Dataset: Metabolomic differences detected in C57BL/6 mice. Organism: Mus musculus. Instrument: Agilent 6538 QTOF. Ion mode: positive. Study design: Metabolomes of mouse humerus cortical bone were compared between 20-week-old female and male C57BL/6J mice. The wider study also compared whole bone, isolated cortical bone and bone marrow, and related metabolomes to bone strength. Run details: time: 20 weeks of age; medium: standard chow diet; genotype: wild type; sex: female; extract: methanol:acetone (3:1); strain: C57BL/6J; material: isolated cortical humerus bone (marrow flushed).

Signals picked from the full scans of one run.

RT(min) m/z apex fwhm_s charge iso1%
22.23 318.884 1.6e3 20 - -
22.23 233.072 1.4e3 40 - -
22.25 437.183 4.4e3 14 - -
22.25 161.101 2.6e3 22 - -
22.25 359.856 1.7e3 19 - -
22.25 444.830 1.4e3 20 - -
22.27 192.155 3.4e3 45 1 22
22.27 173.076 1.7e3 56 - -
22.30 176.141 2.2e3 14 - -
22.30 233.911 2.0e3 18 - -
22.30 189.134 1.6e3 69 - -
22.32 151.117 3.6e3 14 - -
22.32 167.134 2.3e3 23 - -
22.32 116.106 1.8e3 11 - -
22.32 301.134 1.6e3 14 - -
22.34 305.154 6.2e3 22 - -
22.34 208.886 2.7e3 33 - -
22.34 453.164 1.6e3 22 - -
22.34 333.150 1.4e3 29 - -
22.37 184.883 6.5e3 16 - -
22.37 206.890 4.5e3 41 - -
22.37 311.923 2.3e3 26 - -
22.37 438.194 1.6e3 15 - -
22.39 369.880 2.8e3 30 - -
22.39 427.839 2.1e3 44 - -
22.39 176.062 1.9e3 11 - -
22.39 260.942 1.7e3 49 - -
22.39 301.895 1.7e3 45 - -
22.39 291.110 1.6e3 12 - -
22.41 245.133 5.0e3 29 - -
22.41 641.825 2.1e3 8 - -
22.41 548.826 2.0e3 10 - -
22.41 286.900 1.7e3 19 - -
22.41 453.157 1.4e3 16 - -
22.43 530.847 2.3e3 11 - -
22.43 551.624 1.7e3 72 - -
22.43 495.827 1.4e3 26 - -
22.46 284.907 3.6e3 90 - -
22.46 174.143 2.7e3 38 - -
22.46 218.103 2.1e3 34 - -
